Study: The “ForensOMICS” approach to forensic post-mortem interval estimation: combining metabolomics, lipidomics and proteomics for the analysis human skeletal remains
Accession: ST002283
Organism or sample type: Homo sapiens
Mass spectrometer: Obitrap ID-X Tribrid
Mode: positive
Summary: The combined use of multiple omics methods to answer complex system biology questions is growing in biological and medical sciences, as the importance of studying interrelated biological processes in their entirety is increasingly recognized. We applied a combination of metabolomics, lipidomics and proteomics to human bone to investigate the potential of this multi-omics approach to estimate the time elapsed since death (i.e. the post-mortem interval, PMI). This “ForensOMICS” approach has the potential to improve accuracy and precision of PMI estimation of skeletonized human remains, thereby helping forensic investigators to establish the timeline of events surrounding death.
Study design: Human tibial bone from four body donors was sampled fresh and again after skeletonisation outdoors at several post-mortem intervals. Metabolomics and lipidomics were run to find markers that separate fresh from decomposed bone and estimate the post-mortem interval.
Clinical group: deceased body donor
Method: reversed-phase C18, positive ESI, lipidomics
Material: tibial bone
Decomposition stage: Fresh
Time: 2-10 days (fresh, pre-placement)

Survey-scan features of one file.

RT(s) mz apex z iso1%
476 607.7641 8.6e5 - -
476 734.5218 2.2e6 - -
476 706.4958 1.8e6 - -
476 751.5541 1.3e6 - -
476 721.5073 1.1e6 - -
476 568.7353 9.6e5 - -
476 866.5994 9.6e5 - -
476 750.5199 9.3e5 - -
476 709.9478 7.8e5 - -
476 509.6994 7.0e5 - -
476 596.5104 6.1e5 - -
476 820.0127 5.4e5 - -
476 857.6863 5.3e5 - -
477 707.4949 1.4e6 - -
477 607.3911 1.3e6 - -
477 797.6536 1.1e6 - -
477 723.5306 9.7e5 - -
477 731.4921 9.3e5 - -
477 759.5231 6.6e5 - -
478 636.7808 1.1e6 3 61
478 672.5409 9.6e5 - -
478 596.3786 6.7e5 - -
478 848.6607 2.4e6 1 55
478 964.7143 2.3e6 - -
478 781.6670 2.2e6 1 46
478 844.0854 1.9e6 - -
478 778.5480 1.9e6 - -
478 837.0912 1.2e6 - -
478 483.4092 1.2e6 - -
478 902.6285 1.2e6 - -
478 628.4995 1.0e6 - -
478 859.1037 9.6e5 - -
478 844.5864 9.2e5 - -
478 946.6549 8.5e5 - -
478 687.9344 8.4e5 - -
478 646.9710 8.2e5 - -
478 776.5720 8.1e5 - -
478 1040.8330 8.0e5 - -
478 684.5397 7.5e5 - -
478 729.5935 7.3e5 - -
478 645.4973 7.2e5 - -
478 752.5588 7.1e5 - -
478 1010.8575 6.7e5 - -
478 658.4753 6.1e5 - -
478 747.5658 6.0e5 - -
478 732.4957 5.8e5 - -
478 881.1171 5.7e5 - -
478 750.0110 5.4e5 - -
479 880.6867 2.0e6 - -
479 722.5271 1.7e6 - -
479 812.6575 1.6e6 - -
479 968.1662 1.4e6 - -
479 887.6095 1.3e6 2 109
479 822.5738 1.3e6 - -
479 774.5419 1.2e6 - -
479 815.0783 1.2e6 - -
479 819.5113 7.8e5 - -
479 439.3829 7.5e5 - -
479 665.7970 6.3e5 - -
479 841.6169 6.3e5 - -
480 877.6638 9.5e5 1 59
480 764.6034 6.2e5 - -
480 508.3266 8.3e5 - -
480 760.5794 6.0e5 - -
480 668.9842 5.6e5 - -
480 363.3112 5.4e5 - -
481 807.6825 2.5e6 1 34
481 869.7259 1.9e6 - -
481 1008.8419 1.7e6 - -
481 710.5569 1.6e6 1 58
481 983.7025 9.5e5 - -
481 731.9605 8.9e5 - -
481 598.0863 8.5e5 - -
481 840.6898 8.4e5 - -
481 900.6969 7.8e5 - -
481 1052.8686 7.7e5 - -
481 1034.8586 6.2e5 - -
481 788.6436 6.0e5 - -
481 866.6696 5.6e5 - -
481 881.6878 1.7e6 - -
481 549.0627 1.2e6 - -
481 1013.7944 1.1e6 - -
482 622.4405 1.1e6 - -
482 735.0231 1.1e6 - -
482 775.9868 1.0e6 - -
482 980.8179 9.0e5 1 69
482 803.6011 8.7e5 - -
482 770.6065 8.5e5 - -
482 612.7617 7.6e5 - -
482 483.8790 6.8e5 - -
482 958.7338 6.4e5 - -
482 990.1803 6.3e5 - -
482 552.4836 5.9e5 - -
482 868.6825 8.2e5 - -
482 841.6929 8.1e5 - -
483 1009.8467 9.3e5 - -
483 828.6556 2.1e6 1 60
483 523.3361 5.9e5 - -
484 800.6517 1.1e6 - -
484 506.3936 7.2e5 - -
484 840.6527 6.6e5 - -
484 716.5523 5.7e5 - -
485 537.5357 6.9e5 - -
485 805.6382 1.1e6 - -
485 932.7175 1.0e6 - -
485 656.5309 6.7e5 - -
485 523.0015 5.8e5 - -
485 1028.7753 5.4e5 - -
486 866.7065 2.1e6 - -
486 852.6924 1.5e6 1 65
486 1006.8284 1.3e6 - -
486 829.6161 7.4e5 - -
486 1012.7809 6.9e5 - -
486 866.5994 5.6e5 - -
486 871.6650 5.4e5 - -
486 528.4068 1.2e6 - -
486 554.0596 1.1e6 - -
486 782.6139 1.0e6 - -
486 968.1660 1.0e6 - -
486 910.1246 1.0e6 - -
486 842.6693 9.2e5 1 50
486 1126.8298 8.9e5 - -
486 583.4109 7.6e5 - -
486 1030.7933 7.4e5 - -
486 656.5833 7.2e5 - -
486 628.4635 6.7e5 - -
486 380.3380 6.5e5 - -
486 584.4372 6.5e5 - -
486 596.5093 6.3e5 - -
486 880.7590 6.1e5 - -
487 636.4466 1.2e6 - -
487 712.5714 1.1e6 - -
487 612.5045 6.9e5 - -
487 469.3934 6.3e5 - -
487 946.6548 6.1e5 - -
487 881.1167 5.9e5 - -
487 493.6514 5.7e5 - -
487 666.1319 5.6e5 - -
487 627.4369 5.6e5 - -
488 607.0955 1.8e6 - -
488 788.6411 1.4e6 1 67
488 568.7348 1.2e6 - -
488 1007.8315 1.0e6 - -
488 651.4562 9.2e5 - -
488 524.7092 8.0e5 - -
488 909.6221 7.0e5 - -
488 599.3802 6.9e5 - -
488 583.7450 6.1e5 - -
488 689.5259 5.9e5 - -
488 1001.7523 5.5e5 - -
489 800.6243 1.4e6 1 65
489 738.5878 1.4e6 1 58
489 709.9477 8.4e5 - -
489 833.6987 8.0e5 - -
489 878.6703 7.9e5 - -
489 513.4195 7.1e5 - -
489 536.4042 6.2e5 - -
489 597.7516 8.1e5 - -
489 898.6837 6.3e5 - -
489 833.6365 6.3e5 - -
489 668.9844 6.0e5 - -
489 984.7432 5.7e5 - -
489 696.5781 5.5e5 - -
490 804.6352 2.0e6 - -
490 826.6395 1.4e6 1 69
490 779.0497 8.5e5 - -
490 832.6686 8.2e5 - -
490 736.5728 7.8e5 - -
490 408.3691 6.1e5 - -
490 1054.7744 6.0e5 - -
490 781.6345 8.7e5 - -
490 1036.8736 6.3e5 - -
491 742.6183 8.4e5 1 73
491 612.7615 6.9e5 - -
491 785.6326 5.8e5 - -
491 729.5944 5.6e5 - -
491 534.3876 6.2e5 - -
492 552.5354 1.8e6 1 49
492 534.5248 1.2e6 - -
492 797.6684 1.2e6 - -
492 583.0761 1.2e6 - -
492 739.6277 9.8e5 - -
492 714.5883 9.5e5 - -
492 931.6364 8.8e5 - -
492 859.1040 8.4e5 - -
492 1146.3258 8.0e5 1 99
492 910.1239 7.4e5 - -
492 819.5112 7.4e5 - -
492 776.6394 6.9e5 - -
492 808.6654 6.8e5 - -
492 914.7082 9.2e5 - -
492 598.0865 9.0e5 - -
492 651.1219 8.4e5 - -
492 797.9999 8.2e5 - -
492 452.3591 6.0e5 - -
492 645.4979 5.8e5 - -
493 612.4271 6.5e5 - -
493 627.4375 6.2e5 - -
493 716.5521 5.6e5 - -
493 726.5878 2.4e6 1 48
493 796.6642 2.0e6 - -
493 491.8766 8.0e5 - -
493 900.6937 5.9e5 - -
494 994.7538 2.6e6 - -
494 523.0017 7.2e5 - -
494 828.6546 1.4e6 1 47
494 998.7858 9.0e5 1 54
494 1016.8112 7.0e5 - -
494 841.5232 6.3e5 - -
494 755.6204 5.7e5 - -
495 909.7179 2.5e6 - -
495 851.7131 2.4e6 1 42
495 764.6403 2.1e6 - -
495 856.6854 1.8e6 1 78
495 1018.7547 1.2e6 1 69
495 551.6323 1.2e6 - -
495 539.0499 1.1e6 - -
495 520.3333 1.1e6 - -
495 799.6060 9.2e5 - -
495 607.7646 8.3e5 - -
495 735.0231 7.1e5 - -
495 698.5925 7.1e5 - -
495 672.4906 6.7e5 - -
495 554.3934 5.7e5 - -
495 957.7009 5.6e5 - -
496 822.6809 2.4e6 - -
496 840.6558 1.2e6 - -
496 753.4720 1.1e6 - -
496 612.7615 9.5e5 - -
496 984.8054 7.5e5 - -
496 1021.7738 7.4e5 - -
496 757.0359 7.0e5 - -
496 821.6688 2.1e6 - -
496 958.8033 1.6e6 1 82
496 810.5985 1.0e6 - -
496 552.3526 7.6e5 - -
496 926.7948 5.6e5 - -
497 793.6381 2.0e6 - -
497 782.6159 2.4e6 1 60
497 539.3847 1.2e6 - -
497 781.6223 1.1e6 - -
497 469.3616 7.2e5 - -
497 1028.7730 5.6e5 - -
498 616.9602 8.2e5 - -
499 797.6321 6.7e5 - -
499 830.6566 6.0e5 - -
499 895.6626 5.5e5 - -
499 846.6812 2.6e6 - -
499 905.6947 1.7e6 - -
499 979.7628 1.6e6 - -
499 714.5886 1.4e6 1 40
499 984.7437 9.8e5 - -
499 700.6092 8.2e5 - -
499 844.5868 8.1e5 - -
499 682.5621 8.0e5 - -
499 803.6636 7.9e5 - -
499 877.6642 7.1e5 - -
499 814.6332 6.9e5 - -
499 939.6838 6.8e5 - -
499 966.7246 6.5e5 - -
499 842.6696 6.5e5 - -
499 882.7408 5.9e5 - -
500 808.6306 2.4e6 1 62
500 833.6494 1.6e6 - -
500 958.7335 1.0e6 - -
500 690.9969 8.2e5 - -
500 957.7842 8.1e5 - -
500 878.6713 6.3e5 - -
500 868.6832 5.9e5 - -
500 872.6982 5.9e5 - -
502 593.0889 1.0e6 - -
502 983.7940 9.5e5 - -
502 683.5004 7.1e5 - -
502 452.3956 6.8e5 - -
502 990.1780 6.6e5 - -
502 730.6090 6.5e5 - -
502 959.7023 6.1e5 - -
502 762.6245 2.4e6 - -
502 712.6088 1.8e6 1 39
502 822.6441 1.2e6 - -
502 1010.7496 1.0e6 - -
502 651.1217 7.4e5 - -
502 874.6761 6.3e5 - -
503 684.2036 1.7e6 1 65
503 727.6285 1.7e6 - -
503 791.6593 6.5e5 - -
503 968.7389 2.7e6 - -
503 778.6194 2.6e6 - -
503 369.3527 1.1e6 - -
503 740.6387 8.0e5 - -
503 687.9346 7.6e5 - -
503 866.5997 6.1e5 - -
504 837.6642 2.6e6 - -
504 995.7570 2.1e6 - -
504 956.7866 1.4e6 1 89
504 763.6272 1.2e6 - -
504 933.7172 1.1e6 - -
504 837.0907 9.8e5 - -
504 643.4067 9.6e5 - -
504 775.9872 9.6e5 - -
504 1082.8038 8.7e5 - -
504 1018.8268 8.3e5 - -
504 820.0128 6.9e5 - -
504 733.5549 5.6e5 - -
504 807.6393 6.8e5 - -
504 771.5746 6.7e5 - -
505 583.4107 8.4e5 - -
505 622.4398 8.4e5 - -
505 513.4198 6.3e5 - -
505 469.3938 6.1e5 - -
505 926.7623 6.0e5 - -
505 783.6156 5.6e5 - -
505 549.0623 1.1e6 - -
505 660.5570 8.3e5 - -
505 713.0102 7.9e5 - -
505 519.3778 7.4e5 - -
505 607.7646 6.7e5 - -
505 767.6558 5.6e5 - -
506 584.5254 2.1e6 - -
506 708.5780 1.5e6 1 46
506 872.6983 9.7e5 - -
506 716.6048 8.0e5 - -
506 835.6844 7.0e5 - -
506 589.4811 6.8e5 - -
507 844.6669 1.7e6 1 63
507 856.6849 1.6e6 - -
507 722.5938 8.9e5 - -
507 909.6238 7.1e5 - -
507 1012.7776 6.9e5 - -
508 739.6276 1.6e6 - -
508 666.1317 7.7e5 - -
508 621.3939 6.5e5 - -
508 882.7007 2.0e6 - -
508 700.6092 1.3e6 - -
508 857.6879 1.1e6 - -
508 760.6105 1.1e6 - -
508 612.5474 9.5e5 - -
508 539.3846 9.0e5 - -
508 747.5694 8.5e5 - -
508 998.7819 8.0e5 - -
508 1000.7431 7.2e5 - -
508 537.6773 6.5e5 - -
508 363.3112 5.4e5 - -
509 733.5563 7.6e5 - -
509 734.5946 1.4e6 1 47
509 731.9608 8.4e5 - -
509 616.9601 6.5e5 - -
510 788.6410 1.6e6 1 60
510 827.7128 1.2e6 1 64
510 668.9840 8.9e5 - -
510 771.6527 8.7e5 - -
510 583.0754 7.2e5 - -
510 817.6134 6.9e5 - -
510 575.5037 2.2e6 - -
510 883.7028 1.9e6 - -
510 615.4903 1.5e6 - -
510 815.0774 1.0e6 - -
510 1026.8507 8.7e5 - -
510 823.6470 7.9e5 - -
510 1008.8027 7.2e5 - -
510 853.6911 7.1e5 - -
510 899.7702 6.6e5 - -
510 897.6781 6.2e5 - -
510 1019.7575 6.2e5 - -
511 854.7311 2.3e6 - -
511 786.6231 2.3e6 1 38
511 900.7296 2.0e6 - -
511 814.6677 1.5e6 - -
511 829.6165 1.1e6 - -
511 651.4568 8.2e5 - -
511 800.6557 6.9e5 - -
511 834.6126 6.4e5 - -
512 902.7062 1.0e6 - -
512 442.3383 6.7e5 - -
512 576.5073 1.0e6 - -
512 776.5726 6.1e5 - -
512 622.4401 5.4e5 - -
513 979.8312 7.7e5 - -
513 483.8791 6.6e5 - -
513 687.9340 6.0e5 - -
513 835.7136 2.6e6 1 62
513 793.6381 2.1e6 - -
513 887.7348 1.1e6 - -
513 874.6758 9.4e5 - -
513 775.9866 7.6e5 - -
513 985.7270 7.5e5 - -
513 859.1039 7.1e5 - -
514 761.6532 1.2e6 - -
514 753.9737 1.0e6 - -
514 554.0598 8.3e5 - -
514 855.6304 7.3e5 - -
514 637.1153 5.7e5 - -
514 539.0497 8.7e5 - -
514 550.5549 7.5e5 - -
514 690.9968 7.3e5 - -
514 819.5110 6.8e5 - -
515 601.5195 2.7e6 1 42
515 856.6806 8.2e5 - -
515 819.6537 5.7e5 - -
516 748.6095 1.5e6 1 50
